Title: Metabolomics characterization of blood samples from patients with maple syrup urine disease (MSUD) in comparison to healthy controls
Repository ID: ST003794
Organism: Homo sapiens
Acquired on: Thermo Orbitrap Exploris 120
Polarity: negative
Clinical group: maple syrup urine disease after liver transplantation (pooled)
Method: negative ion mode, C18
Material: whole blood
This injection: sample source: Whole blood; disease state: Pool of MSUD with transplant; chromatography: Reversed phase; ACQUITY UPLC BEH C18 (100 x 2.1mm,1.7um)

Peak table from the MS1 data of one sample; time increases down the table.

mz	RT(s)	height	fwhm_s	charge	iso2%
608.320	147	8.4e4	4	-	-
822.613	147	6.4e4	2	-	-
654.363	148	6.2e5	4	1	-
622.336	148	3.2e5	4	1	-
508.282	148	2.6e5	3	1	-
546.282	148	2.5e5	3	1	-
160.038	148	2.4e5	146	-	-
725.388	148	1.6e5	3	1	-
640.241	148	1.4e5	2	-	-
721.482	148	1.2e5	9	-	-
708.598	148	9.1e4	16	-	-
345.282	148	8.9e4	5	-	-
273.979	148	8.5e4	16	-	-
592.362	148	7.7e4	4	-	-
518.287	148	6.3e4	4	-	-
290.115	148	6.0e4	2	-	-
611.490	148	5.3e4	1	-	-
556.386	148	9.7e4	8	-	-
694.430	148	9.5e4	6	-	-
607.382	148	7.2e4	4	-	-
165.019	148	6.4e4	5	-	-
417.322	148	6.2e4	3	-	-
518.393	148	6.2e4	2	-	-
562.256	148	5.3e4	2	-	-
78.919	148	6.9e5	10	-	-
774.545	148	2.4e5	13	-	-
473.364	148	1.9e5	6	-	-
203.946	148	7.1e4	8	-	-
535.401	148	5.2e4	3	-	-
790.448	148	5.2e4	2	-	-
745.550	148	3.3e5	9	-	-
826.560	148	1.9e5	11	-	-
519.406	148	1.9e5	9	-	-
740.472	148	1.3e5	4	1	-
594.342	148	1.2e5	4	-	-
642.236	148	6.0e4	3	-	-
719.535	149	3.6e5	9	-	-
479.284	149	1.8e5	3	1	-
576.472	149	7.2e4	4	-	-
389.271	149	6.7e4	3	-	-
464.284	149	6.4e4	3	-	-
173.118	149	5.2e4	4	-	-
705.623	149	1.2e5	18	-	-
435.348	149	1.2e5	9	-	-
717.519	149	1.0e5	3	-	-
81.506	149	7.2e4	7	-	-
816.467	149	7.0e4	9	-	-
594.378	149	6.7e4	5	-	-
84.397	149	6.4e4	7	-	-
85.029	149	5.9e4	3	-	-
545.421	149	5.4e4	2	-	-
116.921	149	5.1e4	5	-	-
650.368	149	6.8e5	4	1	-
493.390	149	3.1e5	8	-	-
844.498	149	1.8e5	12	-	-
736.527	149	1.6e5	13	-	-
818.482	149	1.6e5	9	-	-
746.554	149	1.6e5	8	-	-
682.394	149	1.4e5	4	1	-
827.491	149	1.2e5	13	-	-
412.286	149	1.2e5	5	-	-
562.352	149	1.2e5	3	-	-
475.281	149	7.8e4	3	-	-
777.553	149	7.4e4	7	-	-
520.409	149	7.1e4	8	-	-
441.395	149	6.4e4	3	-	-
530.325	149	6.3e4	5	-	-
196.025	149	5.5e4	6	-	-
858.514	149	5.4e4	2	-	-
794.568	149	5.3e4	4	-	-
466.294	149	1.7e5	3	-	-
776.600	149	6.1e4	8	-	-
367.358	149	5.9e4	2	-	-
506.291	150	2.4e5	5	1	-
720.538	150	1.5e5	9	-	-
482.255	150	1.2e5	13	-	-
588.367	150	9.8e4	4	-	-
683.101	150	5.0e4	2	-	-
68.002	150	5.0e4	1	-	-
443.295	150	3.6e5	5	1	-
423.348	150	1.6e5	8	-	-
491.338	150	1.4e5	4	-	-
690.604	150	8.0e4	11	-	-
543.220	150	7.8e4	4	-	-
512.359	150	7.2e4	5	-	-
516.310	150	5.9e4	4	-	-
199.170	150	5.6e4	3	-	-
342.247	150	9.9e4	5	-	-
845.501	150	9.7e4	9	-	-
220.960	150	7.0e4	2	-	-
708.446	151	1.8e5	3	1	-
526.351	151	1.1e5	2	-	-
358.296	151	1.1e5	2	-	-
421.299	151	1.0e5	25	-	-
473.283	151	9.9e4	4	-	-
890.594	151	6.3e4	4	-	-
762.576	151	5.7e4	4	-	-
540.367	151	7.1e5	3	1	-
566.383	151	3.2e5	4	1	-
411.348	151	1.5e5	7	-	-
437.267	151	1.3e5	4	-	-
916.519	151	7.9e4	7	-	-
492.362	151	7.7e4	6	-	-
552.367	151	7.3e4	2	-	-
695.312	151	7.3e4	1	-	-
521.385	151	6.5e4	6	-	-
704.620	151	2.4e5	13	-	-
801.476	151	1.0e5	4	-	-
384.312	151	1.0e5	4	-	-
439.379	151	9.9e4	2	-	-
698.287	151	9.2e4	3	-	-
165.039	151	8.5e4	10	-	-
508.305	151	7.2e4	4	-	-
449.269	151	6.9e4	2	-	-
812.545	151	5.5e4	1	-	-
567.463	151	4.9e5	8	1	-
386.274	151	4.3e5	6	-	-
692.451	151	1.4e5	4	-	-
762.541	151	1.1e5	8	-	-
494.312	151	7.3e4	3	-	-
499.379	151	7.0e4	5	-	-
223.028	151	6.9e4	6	-	-
71.014	151	6.1e4	8	-	-
678.399	152	2.4e5	4	-	-
431.317	152	2.2e5	3	-	-
464.315	152	2.2e5	5	-	-
775.548	152	1.2e5	13	-	-
357.280	152	1.1e5	4	-	-
676.383	152	7.2e4	3	-	-
847.626	152	6.0e4	4	-	-
325.275	152	5.5e4	1	-	-
438.299	152	5.9e5	4	1	-
313.079	152	2.4e5	4	-	-
407.317	152	1.6e5	4	-	-
539.505	152	1.2e5	4	-	-
508.350	152	1.0e5	17	-	-
785.517	152	8.7e4	5	-	-
867.585	152	6.9e4	4	-	-
301.238	152	6.9e5	4	1	-
360.261	152	6.4e5	5	-	-
803.491	152	4.5e5	5	-	-
415.307	152	4.3e5	5	-	-
315.254	152	2.8e5	4	-	-
375.274	152	1.8e5	7	-	-
690.398	152	1.7e5	3	-	-
340.210	152	1.3e5	5	-	-
611.526	152	1.3e5	4	-	-
414.302	152	1.2e5	3	-	-
450.367	152	1.1e5	10	-	-
702.597	152	1.1e5	2	-	-
143.991	152	1.0e5	8	-	-
743.451	152	9.6e4	6	-	-
433.190	152	8.6e4	4	-	-
135.895	152	8.4e4	8	-	-
407.301	152	7.6e4	5	-	-
844.535	152	7.1e4	2	-	-
688.383	152	6.7e4	3	-	-
156.945	152	6.4e4	8	-	-
96.020	152	6.4e4	3	-	-
587.508	152	5.0e5	5	1	-
353.210	152	4.9e5	3	-	-
323.221	152	3.7e5	3	-	-
256.227	152	3.5e5	2	-	-
355.158	152	3.5e5	3	-	-
533.455	152	3.2e5	2	1	-
656.475	152	2.9e5	6	-	-
432.193	152	2.5e5	3	-	-
739.512	152	2.0e5	9	-	-
628.413	152	1.5e5	2	-	-
501.395	152	1.5e5	4	-	-
419.239	152	1.3e5	3	-	-
918.534	152	1.2e5	2	-	-
492.310	152	1.1e5	5	-	-
165.041	152	1.1e5	3	-	-
359.265	152	9.9e4	4	-	-
173.046	152	9.1e4	12	-	-
465.320	152	7.4e4	4	-	-
758.498	152	7.3e4	4	-	-
695.466	153	3.6e5	9	1	-
431.195	153	3.1e5	4	-	-
826.488	153	2.3e5	11	-	-
70.312	153	1.9e5	1	-	-
341.270	153	1.9e5	6	-	-
590.383	153	1.6e5	4	1	-
214.019	153	1.5e5	22	-	-
161.914	153	1.3e5	10	-	-
899.512	153	1.2e5	5	-	-
203.087	153	8.8e4	1	-	-
679.402	153	8.5e4	3	-	-
745.502	153	6.0e4	2	-	-
601.523	153	4.8e5	4	1	-
403.264	153	3.2e5	3	-	-
161.046	153	1.9e5	4	-	-
580.326	153	1.7e5	2	-	-
630.459	153	1.5e5	8	-	-
800.544	153	1.2e5	6	-	-
401.290	153	1.1e5	5	-	-
618.378	153	6.5e4	5	-	-
499.364	153	5.5e4	2	-	-
387.273	153	6.6e5	5	-	-
